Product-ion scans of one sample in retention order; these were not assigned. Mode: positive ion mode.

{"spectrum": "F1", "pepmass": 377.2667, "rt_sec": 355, "ions": [[93.070, 6], [135.974, 7], [151.986, 6], [181.050, 10], [189.040, 9], [195.103, 10], [195.130, 7], [196.148, 7], [208.099, 10], [233.978, 12], [248.037, 7], [275.108, 9], [308.824, 8], [335.017, 8], [335.152, 8], [338.211, 6], [340.874, 8], [347.800, 6], [352.815, 8], [359.156, 9], [370.009, 11], [377.265, 100]]}

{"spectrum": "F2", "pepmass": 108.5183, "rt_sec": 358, "ions": [[87.005, 60], [90.947, 48], [96.011, 100], [97.010, 52], [99.013, 56], [100.016, 64]]}

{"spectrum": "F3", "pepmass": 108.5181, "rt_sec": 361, "ions": [[86.914, 89], [87.001, 19], [96.008, 100], [97.988, 47], [99.996, 68], [107.013, 63]]}

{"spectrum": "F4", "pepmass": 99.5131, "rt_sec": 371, "ions": [[78.995, 15], [87.004, 24], [88.006, 100], [89.003, 21], [96.010, 17], [97.011, 68], [98.011, 24]]}

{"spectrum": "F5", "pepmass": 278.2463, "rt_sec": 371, "ions": [[83.968, 9], [136.933, 11], [156.888, 14], [174.904, 7], [183.909, 8], [196.211, 7], [210.923, 22], [215.920, 11], [227.893, 9], [251.914, 5], [251.944, 5], [254.920, 18], [254.951, 6], [256.956, 9], [261.104, 8], [264.238, 8], [271.925, 14], [278.248, 100]]}

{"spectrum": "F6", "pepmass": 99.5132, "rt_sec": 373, "ions": [[79.020, 22], [88.006, 27], [88.021, 18], [95.997, 12], [96.003, 16], [97.011, 100], [97.028, 36]]}

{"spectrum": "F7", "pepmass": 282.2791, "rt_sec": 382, "ions": [[99.118, 57], [111.083, 43], [125.096, 72], [135.116, 68], [153.134, 72], [162.134, 62], [166.987, 47], [170.151, 47], [190.870, 45], [209.886, 77], [210.923, 60], [221.035, 53], [226.212, 51], [228.898, 45], [240.891, 60], [243.132, 55], [245.935, 72], [257.902, 51], [259.892, 100], [261.888, 66], [264.244, 51], [279.884, 64]]}

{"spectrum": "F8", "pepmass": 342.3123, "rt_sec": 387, "ions": [[97.100, 4], [100.074, 3], [107.086, 4], [111.084, 6], [111.117, 7], [125.133, 4], [128.109, 3], [156.142, 3], [167.140, 4], [184.169, 4], [198.191, 4], [212.203, 5], [247.242, 7], [262.855, 3], [265.249, 4], [282.280, 100], [283.284, 26], [284.287, 5], [301.250, 32], [301.750, 10], [338.236, 5], [340.203, 4]]}

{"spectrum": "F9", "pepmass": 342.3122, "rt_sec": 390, "ions": [[83.088, 4], [86.062, 3], [97.100, 8], [100.076, 4], [109.101, 6], [114.090, 3], [123.117, 3], [128.107, 3], [142.121, 4], [247.244, 7], [265.254, 11], [282.280, 100], [283.285, 15], [301.253, 32], [301.754, 15], [302.254, 4], [310.260, 4], [321.761, 3]]}

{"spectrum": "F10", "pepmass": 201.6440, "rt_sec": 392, "ions": [[95.951, 16], [97.097, 13], [117.071, 15], [155.978, 9], [156.062, 11], [157.020, 5], [166.053, 8], [170.123, 19], [177.951, 10], [177.972, 12], [179.130, 100], [182.080, 10], [184.064, 10], [188.134, 30], [188.798, 11], [190.074, 12], [190.140, 45], [199.145, 24]]}

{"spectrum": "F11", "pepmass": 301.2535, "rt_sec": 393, "ions": [[85.064, 8], [150.842, 7], [173.132, 6], [178.880, 4], [179.131, 13], [188.125, 5], [190.139, 9], [227.002, 9], [231.029, 5], [235.896, 5], [237.890, 7], [241.134, 8], [245.096, 6], [245.190, 3], [247.240, 5], [253.907, 9], [257.114, 4], [278.907, 4], [282.279, 7], [283.278, 10], [301.255, 100]]}

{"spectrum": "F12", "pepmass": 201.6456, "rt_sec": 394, "ions": [[135.944, 30], [136.051, 17], [137.967, 22], [170.124, 53], [171.861, 15], [176.977, 23], [178.806, 36], [179.077, 20], [179.129, 98], [179.805, 23], [185.980, 19], [187.821, 25], [188.117, 24], [188.137, 26], [190.136, 100], [192.912, 23], [196.064, 19], [197.041, 18], [199.140, 51]]}

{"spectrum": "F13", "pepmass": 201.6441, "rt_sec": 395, "ions": [[141.936, 36], [151.986, 21], [156.887, 22], [159.949, 33], [178.960, 32], [179.134, 100], [182.816, 36], [182.972, 15], [187.227, 21], [187.784, 44], [188.013, 24], [188.135, 32], [190.136, 41], [199.149, 44]]}

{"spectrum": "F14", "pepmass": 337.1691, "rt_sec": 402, "ions": [[118.967, 9], [155.002, 11], [157.012, 13], [169.017, 18], [171.010, 15], [174.004, 10], [174.976, 9], [174.993, 13], [184.036, 9], [188.999, 12], [191.024, 16], [201.006, 11], [203.034, 14], [212.051, 13], [213.043, 11], [225.044, 16], [262.076, 12], [265.873, 15], [292.874, 11], [295.259, 13], [326.361, 11], [337.169, 100]]}

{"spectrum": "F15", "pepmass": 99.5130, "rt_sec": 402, "ions": [[79.014, 8], [87.004, 12], [88.005, 24], [92.953, 7], [96.008, 17], [96.115, 12], [97.010, 100], [98.008, 11]]}

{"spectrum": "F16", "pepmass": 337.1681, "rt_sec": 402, "ions": [[131.001, 9], [140.986, 16], [153.025, 7], [153.995, 12], [169.022, 8], [174.989, 15], [181.053, 12], [183.031, 13], [185.008, 8], [189.008, 38], [190.012, 7], [191.013, 12], [201.008, 13], [203.020, 10], [210.931, 10], [212.988, 7], [225.044, 11], [235.178, 8], [239.056, 9], [333.143, 8], [335.168, 14], [337.167, 100]]}

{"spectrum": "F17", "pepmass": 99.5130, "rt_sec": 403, "ions": [[83.983, 13], [88.005, 29], [97.011, 100]]}

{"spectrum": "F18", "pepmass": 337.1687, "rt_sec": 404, "ions": [[130.999, 8], [140.985, 7], [143.002, 6], [154.999, 8], [169.014, 6], [171.034, 7], [174.988, 8], [181.051, 12], [183.036, 11], [185.015, 6], [186.990, 6], [187.015, 7], [189.008, 14], [191.000, 6], [195.031, 6], [201.004, 7], [219.069, 6], [227.058, 6], [239.059, 6], [310.846, 8], [335.161, 12], [337.167, 100]]}

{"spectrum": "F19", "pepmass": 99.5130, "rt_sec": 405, "ions": [[74.940, 23], [88.005, 65], [88.024, 38], [90.947, 23], [91.007, 29], [97.009, 100]]}

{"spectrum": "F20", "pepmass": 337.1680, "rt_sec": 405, "ions": [[140.986, 10], [143.002, 7], [149.007, 5], [153.024, 7], [155.017, 6], [166.992, 6], [167.036, 7], [169.017, 8], [171.038, 5], [174.990, 12], [179.038, 7], [183.025, 8], [185.014, 15], [189.006, 24], [201.022, 5], [201.989, 6], [211.028, 5], [225.039, 9], [229.041, 7], [241.847, 5], [335.165, 6], [337.168, 100]]}

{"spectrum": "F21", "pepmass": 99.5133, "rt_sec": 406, "ions": [[87.008, 44], [88.004, 99], [88.023, 42], [88.046, 49], [97.011, 100], [97.035, 36], [97.096, 39]]}

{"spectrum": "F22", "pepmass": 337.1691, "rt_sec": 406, "ions": [[156.993, 11], [157.012, 7], [159.008, 7], [167.004, 11], [170.997, 9], [174.992, 16], [181.018, 10], [181.055, 7], [185.014, 18], [186.998, 10], [189.006, 30], [191.003, 12], [198.999, 7], [199.027, 7], [201.002, 8], [203.021, 18], [211.025, 8], [215.024, 12], [225.043, 10], [256.073, 8], [335.164, 15], [337.169, 100]]}

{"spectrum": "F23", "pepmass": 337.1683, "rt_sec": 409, "ions": [[140.988, 8], [143.002, 9], [144.982, 8], [157.016, 14], [164.993, 10], [167.004, 16], [174.995, 11], [176.991, 9], [185.049, 8], [189.009, 19], [195.069, 7], [199.001, 9], [199.040, 7], [204.879, 8], [205.021, 10], [225.040, 8], [231.036, 9], [239.059, 7], [276.062, 7], [306.875, 7], [333.867, 7], [337.167, 100]]}

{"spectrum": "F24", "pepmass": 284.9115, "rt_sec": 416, "ions": [[83.091, 49], [84.077, 39], [115.964, 42], [141.129, 33], [144.155, 38], [158.129, 37], [194.194, 38], [215.889, 29], [220.873, 32], [231.964, 32], [233.905, 67], [234.898, 39], [235.921, 46], [242.282, 54], [243.294, 39], [243.881, 32], [251.913, 47], [261.902, 50], [262.902, 62], [266.220, 42], [279.906, 74], [283.270, 100]]}

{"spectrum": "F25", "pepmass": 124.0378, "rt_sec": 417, "ions": [[84.960, 36], [102.973, 24], [115.959, 22], [116.970, 26], [124.040, 100]]}

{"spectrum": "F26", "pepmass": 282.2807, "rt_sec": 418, "ions": [[83.086, 59], [97.100, 100], [101.049, 53], [121.029, 45], [121.098, 59], [125.123, 45], [133.994, 43], [137.098, 51], [142.129, 41], [166.986, 45], [203.896, 47], [213.888, 51], [220.906, 51], [231.901, 41], [233.902, 41], [234.072, 53], [247.913, 47], [257.926, 51], [258.903, 51], [261.862, 43], [263.231, 47], [264.222, 57]]}

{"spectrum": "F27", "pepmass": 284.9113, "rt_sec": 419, "ions": [[111.120, 47], [210.889, 99], [227.891, 37], [228.894, 59], [230.872, 31], [233.880, 30], [233.902, 45], [235.897, 75], [238.878, 74], [243.923, 30], [244.119, 36], [244.880, 31], [251.917, 45], [253.907, 41], [256.886, 41], [261.893, 100], [262.930, 31], [263.893, 61], [279.908, 43], [281.905, 36], [283.246, 40], [283.281, 60]]}

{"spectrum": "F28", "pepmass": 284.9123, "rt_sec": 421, "ions": [[77.933, 17], [111.002, 12], [116.973, 24], [119.977, 16], [156.893, 17], [183.230, 14], [189.114, 27], [189.870, 13], [201.838, 13], [220.857, 19], [225.886, 23], [228.896, 14], [233.902, 33], [238.882, 22], [245.884, 30], [253.875, 13], [259.913, 14], [260.894, 31], [261.897, 100], [262.891, 38], [263.884, 14], [279.907, 35]]}

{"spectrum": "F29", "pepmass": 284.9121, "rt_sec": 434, "ions": [[83.058, 40], [116.110, 39], [117.955, 30], [151.990, 48], [192.874, 74], [208.872, 29], [210.881, 40], [212.898, 38], [228.893, 85], [231.902, 29], [233.900, 52], [242.250, 59], [242.287, 59], [243.882, 49], [261.889, 100], [261.929, 32], [263.890, 65], [264.872, 33], [276.898, 33], [279.899, 61], [281.901, 38], [283.267, 46]]}

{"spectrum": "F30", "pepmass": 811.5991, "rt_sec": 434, "ions": [[184.074, 100], [185.076, 8], [807.569, 5], [808.580, 4], [811.603, 15]]}

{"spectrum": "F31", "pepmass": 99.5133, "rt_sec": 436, "ions": [[87.006, 16], [88.006, 20], [88.119, 10], [89.008, 16], [97.012, 100], [97.031, 17], [98.006, 15]]}

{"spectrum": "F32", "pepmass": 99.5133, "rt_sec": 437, "ions": [[87.003, 18], [88.005, 100], [97.011, 95], [98.011, 22]]}

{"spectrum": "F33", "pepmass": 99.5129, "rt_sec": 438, "ions": [[88.004, 53], [88.024, 21], [89.002, 19], [96.908, 15], [97.011, 100]]}

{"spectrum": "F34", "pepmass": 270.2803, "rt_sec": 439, "ions": [[99.083, 6], [116.974, 5], [199.873, 6], [227.917, 7], [228.246, 7], [231.178, 4], [248.156, 9], [270.278, 100]]}

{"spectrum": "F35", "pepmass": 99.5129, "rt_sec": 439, "ions": [[88.004, 58], [97.008, 100], [98.012, 24]]}

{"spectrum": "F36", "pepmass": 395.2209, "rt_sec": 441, "ions": [[80.949, 19], [115.967, 25], [116.972, 16], [173.013, 22], [174.990, 75], [177.004, 31], [184.985, 19], [189.002, 37], [191.020, 20], [209.084, 18], [309.136, 16], [313.162, 19], [331.175, 22], [347.197, 26], [349.193, 71], [356.190, 24], [367.198, 91], [368.197, 20], [369.203, 18], [372.204, 100], [374.194, 24], [390.226, 22]]}

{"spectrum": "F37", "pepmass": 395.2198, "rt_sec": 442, "ions": [[132.995, 14], [145.016, 15], [170.998, 21], [174.991, 48], [177.001, 21], [181.055, 22], [189.008, 27], [191.018, 18], [205.038, 17], [207.035, 14], [209.081, 18], [255.090, 14], [327.160, 33], [331.173, 23], [331.212, 17], [349.189, 74], [367.199, 100], [369.196, 17], [372.202, 50], [373.208, 14], [374.193, 15], [390.214, 16]]}

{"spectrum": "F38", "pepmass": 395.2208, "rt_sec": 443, "ions": [[143.002, 44], [157.020, 40], [159.970, 31], [170.997, 28], [173.008, 33], [176.989, 48], [189.004, 28], [191.023, 35], [195.065, 32], [203.023, 27], [311.148, 25], [331.184, 41], [333.172, 33], [347.192, 43], [349.191, 92], [351.194, 42], [354.191, 40], [367.201, 98], [368.204, 30], [369.196, 56], [372.211, 100], [374.202, 33]]}

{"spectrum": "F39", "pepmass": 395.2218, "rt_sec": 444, "ions": [[131.001, 39], [170.998, 23], [171.034, 19], [173.009, 24], [174.993, 44], [177.006, 34], [185.019, 21], [187.032, 30], [189.006, 66], [191.018, 31], [203.024, 35], [209.089, 23], [283.103, 23], [313.168, 23], [331.179, 35], [331.223, 20], [333.179, 20], [349.188, 66], [351.181, 29], [367.198, 100], [372.205, 52], [373.215, 30]]}

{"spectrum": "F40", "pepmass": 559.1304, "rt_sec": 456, "ions": [[117.100, 9], [117.959, 8], [137.006, 6], [159.897, 7], [184.072, 8], [223.071, 8], [266.019, 6], [269.982, 7], [287.018, 9], [301.063, 16], [317.094, 8], [373.096, 12], [388.852, 6], [420.755, 8], [421.954, 9], [435.126, 7], [475.720, 6], [504.370, 6], [514.667, 9], [536.089, 9], [556.380, 6], [559.133, 100]]}

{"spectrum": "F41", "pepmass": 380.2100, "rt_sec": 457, "ions": [[142.011, 15], [142.982, 12], [143.000, 16], [167.031, 18], [174.991, 24], [176.987, 14], [181.053, 16], [185.018, 16], [189.005, 80], [191.006, 13], [203.019, 19], [205.015, 18], [241.075, 13], [332.823, 15], [337.164, 18], [339.189, 73], [341.183, 19], [353.173, 19], [354.180, 16], [357.192, 100], [358.188, 17], [359.185, 35]]}

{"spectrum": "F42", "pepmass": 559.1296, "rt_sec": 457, "ions": [[197.049, 4], [208.045, 4], [223.056, 10], [269.829, 6], [270.281, 4], [275.193, 5], [356.080, 4], [367.209, 4], [372.096, 11], [373.097, 12], [375.094, 4], [388.087, 4], [417.257, 4], [417.723, 4], [457.118, 4], [512.025, 4], [514.655, 4], [520.404, 4], [525.721, 4], [535.644, 5], [557.595, 4], [559.134, 100]]}

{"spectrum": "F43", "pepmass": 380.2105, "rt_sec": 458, "ions": [[155.002, 16], [156.997, 9], [160.978, 12], [167.040, 20], [171.033, 17], [174.991, 21], [181.056, 12], [185.010, 16], [189.007, 29], [191.002, 25], [195.068, 9], [203.019, 32], [217.032, 14], [253.072, 14], [332.150, 10], [339.180, 38], [339.222, 10], [341.186, 15], [355.200, 23], [357.195, 100], [358.179, 14], [359.185, 36]]}

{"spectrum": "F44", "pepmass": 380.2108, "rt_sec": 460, "ions": [[131.003, 19], [140.987, 17], [144.994, 22], [153.004, 18], [185.015, 34], [189.006, 85], [191.000, 39], [197.061, 19], [197.095, 23], [199.021, 25], [203.021, 23], [235.105, 17], [319.365, 19], [333.864, 28], [335.148, 32], [339.185, 93], [341.181, 21], [355.202, 24], [356.201, 19], [357.193, 100], [358.199, 21], [359.187, 36]]}

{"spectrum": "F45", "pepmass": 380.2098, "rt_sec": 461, "ions": [[140.987, 15], [153.024, 16], [157.017, 24], [167.036, 17], [174.993, 41], [184.073, 14], [186.018, 15], [191.006, 18], [203.025, 41], [222.861, 14], [292.840, 15], [296.188, 14], [337.165, 15], [338.347, 14], [339.190, 41], [339.224, 13], [341.184, 19], [354.183, 14], [355.177, 14], [357.195, 100], [359.195, 35], [375.876, 17]]}

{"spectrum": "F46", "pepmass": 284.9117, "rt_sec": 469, "ions": [[85.103, 26], [115.966, 40], [157.126, 21], [192.876, 34], [228.886, 29], [231.853, 22], [233.898, 64], [238.876, 43], [240.878, 33], [246.906, 38], [247.188, 29], [249.908, 20], [254.091, 31], [259.895, 23], [261.893, 61], [264.943, 21], [266.262, 39], [267.188, 21], [279.902, 100], [281.899, 34], [283.255, 20], [283.286, 50]]}

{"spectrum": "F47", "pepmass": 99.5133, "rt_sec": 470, "ions": [[91.011, 22], [96.008, 23], [97.013, 100], [98.009, 19]]}

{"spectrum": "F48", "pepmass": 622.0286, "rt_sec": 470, "ions": [[117.100, 15], [171.004, 10], [187.116, 9], [232.924, 9], [246.912, 12], [254.933, 12], [267.934, 11], [287.949, 9], [290.946, 9], [334.868, 13], [374.794, 12], [410.803, 11], [475.991, 12], [499.590, 10], [500.059, 15], [540.010, 33], [541.020, 13], [556.599, 14], [570.621, 14], [581.036, 12], [619.370, 27], [622.032, 100]]}

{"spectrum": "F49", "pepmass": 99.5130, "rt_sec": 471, "ions": [[88.006, 52], [92.947, 13], [96.011, 10], [96.995, 14], [97.011, 100], [98.010, 26]]}

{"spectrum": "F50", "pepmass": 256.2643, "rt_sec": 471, "ions": [[133.973, 3], [139.912, 3], [141.982, 4], [195.137, 3], [196.858, 4], [199.863, 5], [203.875, 4], [205.873, 3], [210.924, 3], [213.242, 3], [221.899, 3], [228.898, 4], [233.898, 11], [234.907, 3], [234.935, 4], [235.031, 3], [235.882, 4], [240.155, 4], [250.941, 5], [251.916, 8], [252.916, 5], [256.264, 100]]}

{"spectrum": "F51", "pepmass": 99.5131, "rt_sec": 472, "ions": [[87.004, 31], [88.008, 40], [93.999, 23], [96.008, 24], [97.011, 100]]}

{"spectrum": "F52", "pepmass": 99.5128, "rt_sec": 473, "ions": [[87.005, 13], [88.005, 33], [97.010, 100], [97.031, 15], [98.007, 10]]}

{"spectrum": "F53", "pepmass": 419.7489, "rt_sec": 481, "ions": [[86.098, 80], [119.050, 48], [139.887, 45], [163.012, 100], [177.000, 58], [184.073, 50], [184.978, 50], [189.007, 97], [192.967, 57], [213.017, 73], [229.035, 60], [258.925, 50], [260.094, 55], [263.095, 52], [300.009, 60], [339.241, 58], [352.183, 53], [359.167, 80], [361.166, 92], [367.196, 47], [398.856, 67], [416.765, 58]]}

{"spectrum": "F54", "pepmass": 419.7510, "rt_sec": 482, "ions": [[157.017, 54], [164.994, 46], [166.070, 49], [169.014, 62], [177.038, 55], [181.010, 43], [183.014, 42], [184.072, 78], [192.998, 42], [195.037, 65], [206.941, 51], [208.884, 54], [312.806, 58], [325.989, 48], [331.119, 49], [343.027, 40], [348.856, 60], [358.166, 100], [361.175, 78], [367.179, 48], [371.725, 48], [419.746, 46]]}

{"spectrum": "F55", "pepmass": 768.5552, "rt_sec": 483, "ions": [[129.079, 9], [131.088, 10], [135.078, 8], [137.136, 9], [139.982, 9], [184.074, 38], [185.137, 9], [204.096, 12], [267.273, 12], [304.752, 10], [330.274, 10], [337.239, 10], [341.308, 40], [342.321, 12], [343.212, 8], [361.212, 9], [594.537, 12], [627.540, 100], [628.541, 71], [629.526, 12], [764.501, 8], [768.564, 72]]}

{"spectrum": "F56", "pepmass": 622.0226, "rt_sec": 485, "ions": [[172.943, 6], [196.114, 7], [222.913, 7], [243.945, 8], [247.934, 6], [251.939, 6], [271.988, 8], [290.015, 8], [291.928, 7], [312.935, 6], [324.020, 8], [413.991, 12], [457.984, 8], [478.334, 9], [486.763, 8], [529.130, 7], [540.002, 16], [568.606, 8], [572.681, 8], [619.359, 11], [620.376, 8], [622.029, 100]]}

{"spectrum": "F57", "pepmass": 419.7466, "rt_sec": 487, "ions": [[86.103, 29], [131.094, 24], [140.987, 20], [174.991, 26], [181.022, 21], [184.075, 100], [189.009, 34], [193.010, 26], [201.018, 28], [205.061, 33], [214.058, 27], [241.036, 23], [271.060, 31], [302.990, 20], [327.222, 23], [328.053, 24], [337.236, 21], [354.823, 21], [359.132, 24], [361.176, 37], [367.190, 37], [400.273, 28]]}

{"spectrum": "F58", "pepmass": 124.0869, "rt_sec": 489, "ions": [[115.959, 11], [119.959, 10], [124.090, 100]]}

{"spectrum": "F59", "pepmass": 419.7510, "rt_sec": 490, "ions": [[133.089, 43], [139.008, 55], [146.977, 50], [151.006, 67], [152.985, 57], [163.006, 43], [167.007, 50], [169.007, 45], [180.997, 41], [184.072, 95], [185.007, 74], [197.136, 41], [219.041, 57], [222.083, 41], [224.033, 43], [239.061, 100], [284.045, 48], [335.283, 62], [339.212, 57], [358.180, 59], [362.174, 79], [386.829, 53]]}

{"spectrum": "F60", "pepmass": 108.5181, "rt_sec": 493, "ions": [[81.032, 57], [85.006, 36], [94.010, 52], [97.010, 64], [98.011, 50], [107.013, 100]]}

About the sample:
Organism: Mus musculus
Instrument: Bruker impact HD (Q-TOF)
Material: serum
Time: embryonic day 17.5
Data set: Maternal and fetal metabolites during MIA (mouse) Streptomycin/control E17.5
